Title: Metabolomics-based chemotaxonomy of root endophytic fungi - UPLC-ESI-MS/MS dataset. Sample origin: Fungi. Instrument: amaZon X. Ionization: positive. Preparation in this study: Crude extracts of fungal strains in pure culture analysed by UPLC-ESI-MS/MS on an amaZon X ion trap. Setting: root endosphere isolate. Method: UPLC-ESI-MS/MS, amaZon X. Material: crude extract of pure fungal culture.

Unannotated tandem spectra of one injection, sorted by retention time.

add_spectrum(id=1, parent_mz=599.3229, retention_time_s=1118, ms2=[(499.1169, 52), (552.0356, 79), (552.6799, 60), (554.7036, 61), (555.1175, 65), (556.2527, 64), (564.3239, 62), (576.4326, 55), (580.2126, 100), (581.1487, 51)])

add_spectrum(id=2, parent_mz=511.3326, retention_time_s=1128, ms2=[(467.2431, 86), (468.6811, 81), (476.1146, 87), (476.3750, 68), (484.0891, 71), (489.0305, 100), (491.2140, 92), (491.8020, 60), (492.4735, 83), (495.2508, 79)])

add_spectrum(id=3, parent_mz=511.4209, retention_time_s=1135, ms2=[(294.0539, 62), (402.0289, 49), (421.0465, 53), (460.0531, 48), (486.2821, 55), (489.9763, 63), (491.8493, 100), (496.8063, 72), (502.7789, 48), (502.9959, 47)])

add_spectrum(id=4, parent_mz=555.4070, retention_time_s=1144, ms2=[(176.9964, 75), (397.6779, 24), (447.4597, 36), (484.2116, 32), (497.1513, 29), (509.1467, 33), (511.7017, 100), (537.9906, 27), (539.1528, 59), (549.2725, 54)])

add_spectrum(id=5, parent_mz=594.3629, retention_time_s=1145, ms2=[(268.9020, 10), (405.1471, 11), (463.3968, 9), (489.0845, 9), (495.8359, 14), (529.1469, 8), (535.2433, 8), (575.0591, 8), (577.2355, 100), (578.3232, 11)])

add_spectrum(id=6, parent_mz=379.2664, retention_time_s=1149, ms2=[(157.0324, 57), (171.0579, 35), (217.0845, 40), (293.1944, 100), (295.1868, 39), (307.1701, 34), (309.2384, 69), (310.2686, 62), (334.1916, 52), (361.2014, 69)])

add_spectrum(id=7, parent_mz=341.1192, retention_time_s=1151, ms2=[(113.0574, 43), (123.1511, 70), (150.9600, 54), (247.2407, 42), (249.2406, 44), (283.2244, 100), (321.1677, 55), (322.2488, 43), (323.1237, 75), (325.0970, 62)])

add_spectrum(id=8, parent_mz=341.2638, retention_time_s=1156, ms2=[(123.0373, 61), (177.0536, 75), (195.1782, 70), (247.1797, 70), (249.3037, 51), (265.1584, 100), (285.1495, 64), (297.2415, 49), (317.9254, 47), (322.0631, 49)])

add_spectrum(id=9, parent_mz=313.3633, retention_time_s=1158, ms2=[(187.0994, 61), (209.9283, 47), (239.0264, 100), (243.0216, 27), (248.8344, 45), (259.9595, 31), (270.0564, 39), (270.9908, 56), (289.9269, 36), (295.1136, 31)])

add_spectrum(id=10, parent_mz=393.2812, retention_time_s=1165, ms2=[(133.9895, 16), (251.2399, 17), (267.0219, 100), (373.4243, 7)])
